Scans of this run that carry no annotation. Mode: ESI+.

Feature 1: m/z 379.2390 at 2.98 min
138.0914 10
154.1227 9
170.1174 10
171.1494 32
188.0533 100
189.0560 10
199.1443 16
205.0799 40
206.0830 5
280.1701 15
363.2255 32
363.7271 11
374.1890 9
379.2386 21

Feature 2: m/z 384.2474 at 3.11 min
100.1121 6
138.0907 14
154.1224 14
170.1172 25
185.1643 22
186.1477 8
188.0528 100
189.0561 10
205.0798 33
213.1607 12
280.1677 11
370.2315 24
370.7337 12
374.1888 8

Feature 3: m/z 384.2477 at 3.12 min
100.1124 5
138.0907 16
154.1220 16
170.1173 21
185.1649 17
186.1476 8
188.0530 100
189.0562 15
205.0797 32
213.1586 15
280.1673 9
370.2325 20
370.7322 7
374.1891 5

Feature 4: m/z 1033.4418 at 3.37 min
153.1381 31
181.1331 76
209.1277 100
228.0012 25
229.9994 39
268.1273 38
271.1667 20
292.1643 29
437.2371 32
464.1165 40
466.1154 34
467.1169 19
1031.4451 60
1033.4464 52

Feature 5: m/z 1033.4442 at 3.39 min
153.1389 39
181.1318 95
209.1278 100
210.1333 19
228.0010 29
230.0000 42
268.1302 37
271.1642 18
389.0905 18
437.2430 18
464.1181 46
466.1171 47
1031.4493 55
1033.4410 54

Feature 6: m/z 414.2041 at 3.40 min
105.0704 6
117.0704 3
139.0578 5
166.0694 4
335.1792 3
358.2191 20
359.2220 8
376.2300 100
377.2314 25
378.2321 5
379.2317 3
395.1922 3
412.2068 12
414.2043 9

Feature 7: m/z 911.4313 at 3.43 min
120.0805 28
148.0620 19
213.0328 41
227.0500 37
295.1283 36
517.2743 43
553.2966 30
571.3065 27
599.2974 29
617.3080 22
746.3652 21
764.3804 23
893.4254 22
911.4328 100

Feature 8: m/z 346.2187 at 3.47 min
93.0697 4
105.0699 9
109.1035 5
119.0735 4
131.0836 4
133.0989 8
135.0824 6
140.0522 6
148.1074 4
152.0565 12
171.1131 4
175.1015 5
315.1931 4
346.2183 100

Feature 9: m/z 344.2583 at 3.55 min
111.0456 6
145.1015 9
156.0997 5
171.1152 5
188.0529 6
342.1766 6
344.2574 100

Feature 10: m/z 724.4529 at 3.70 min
237.0662 4
437.2458 11
438.2438 5
446.2971 5
462.2732 7
480.2803 5
637.4215 16
638.4265 5
639.4265 4
680.4634 34
681.4656 14
702.4733 8
703.4748 4
724.4530 100

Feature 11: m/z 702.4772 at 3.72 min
201.0697 46
227.0488 14
244.0755 10
276.2316 10
294.2428 10
407.2367 30
424.2632 31
425.2494 25
442.2731 23
630.4290 14
648.4405 14
666.4506 8
684.4609 18
702.4748 100

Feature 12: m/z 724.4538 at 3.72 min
314.0862 5
351.2603 3
368.2239 5
437.2449 16
462.2736 5
480.2817 6
637.4216 16
638.4274 4
680.4635 27
681.4628 12
682.4692 5
702.4696 6
703.4699 8
724.4533 100

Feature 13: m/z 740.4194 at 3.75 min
283.1883 66
315.0854 74
340.0638 85
352.2437 100
357.2007 62
358.0681 58
380.2460 51
409.1808 56
422.2848 60
429.1925 55
594.4620 48
621.4515 52
639.4516 64
740.4260 88

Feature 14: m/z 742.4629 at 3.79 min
121.0649 15
147.0805 9
207.1770 9
294.2423 12
352.2446 10
376.0832 8
421.2715 16
422.2766 10
433.2122 9
621.4471 12
639.4584 15
640.4580 16
727.4290 13
742.4620 100

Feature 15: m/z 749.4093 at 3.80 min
105.0701 7
143.0813 5
276.2238 6
315.2031 5
321.2534 6
414.2044 5
745.4631 7
746.4437 12
747.4669 8
749.4093 100

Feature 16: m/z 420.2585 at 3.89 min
138.0914 35
152.0522 14
154.1228 58
170.1165 58
186.1491 20
188.0522 100
189.0547 22
205.0787 17
253.1889 23
345.1417 19
398.2433 13
404.1842 15
404.2432 17
420.2583 90

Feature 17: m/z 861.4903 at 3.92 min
437.1928 22
438.1973 7
537.2772 5
817.4556 9
818.4603 7
858.4327 8
861.4910 100

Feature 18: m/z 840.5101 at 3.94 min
154.1223 26
155.1261 16
182.1175 21
188.0511 27
205.0781 29
237.1590 56
253.1907 12
437.1909 14
464.2413 16
496.2664 19
836.4778 100
837.4761 90
838.4794 18
840.5079 53

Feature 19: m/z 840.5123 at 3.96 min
154.1213 20
182.1156 16
188.0522 25
205.0789 14
237.1587 38
260.1636 11
428.1802 13
437.1896 16
496.2579 11
808.4794 12
836.4787 100
837.4812 81
838.4763 34
840.5095 55

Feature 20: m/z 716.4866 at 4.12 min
132.0123 9
184.0409 8
201.0686 27
244.0739 8
421.2564 9
424.2639 12
425.2455 8
438.2774 7
439.2705 8
442.2762 7
456.2884 9
555.2358 10
714.3275 100
716.4874 70

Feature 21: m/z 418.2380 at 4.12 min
105.0672 6
149.1319 8
152.0502 15
154.1219 15
170.1216 12
188.0523 12
274.1593 8
281.1817 9
326.1993 8
357.2016 12
358.2185 100
359.2239 32
360.2146 6
418.2324 7

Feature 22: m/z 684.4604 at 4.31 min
147.1191 9
201.0703 21
227.0467 10
244.0753 14
350.2012 11
359.2214 12
361.2310 11
363.2505 10
408.2379 11
424.2608 19
630.4398 11
648.4323 13
667.4458 11
684.4609 100

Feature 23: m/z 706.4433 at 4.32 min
180.1040 5
328.2233 5
333.2655 5
350.2117 6
381.2081 4
399.2142 5
419.2357 5
619.4043 5
620.4170 5
662.4528 11
663.4525 7
684.4551 4
703.4551 5
706.4420 100

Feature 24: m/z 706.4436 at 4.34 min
117.0737 4
328.2226 5
329.2309 3
339.1936 4
391.2398 2
399.2130 5
400.2136 3
419.2307 4
420.2374 3
428.2824 3
619.4171 6
662.4515 8
663.4561 3
706.4429 100

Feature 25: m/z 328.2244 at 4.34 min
137.0590 15
147.1143 6
155.0869 6
267.2103 14
277.1847 8
278.1838 5
326.2107 4
328.2241 100

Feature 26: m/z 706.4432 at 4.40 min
328.2251 3
350.2130 2
395.1963 2
417.2254 3
419.2354 5
444.2604 4
506.2670 5
619.4073 10
662.4573 12
662.5497 2
663.4570 9
664.4560 2
703.4573 3
706.4421 100

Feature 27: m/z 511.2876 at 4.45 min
269.1272 2
511.2884 100

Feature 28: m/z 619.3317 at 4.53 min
137.0459 39
245.9441 27
254.0993 41
313.1749 40
331.9519 44
393.9718 34
413.9678 35
477.9881 45
540.0020 100
558.0170 26
619.3292 43

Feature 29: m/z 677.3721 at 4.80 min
203.0529 2
275.1500 3
515.3194 18
516.3186 8
517.3224 2
677.3696 100

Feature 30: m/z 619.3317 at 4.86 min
137.0454 74
139.1094 31
287.9481 34
313.1798 31
369.9814 35
393.9691 100
415.9791 39
455.9958 43
477.9884 72
519.2444 30
540.0012 92
540.0845 45
619.3287 67

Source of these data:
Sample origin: Cyanobacteria
Instrument: maXis
Study: Cyanobacteria Plate 32 33 34
Repository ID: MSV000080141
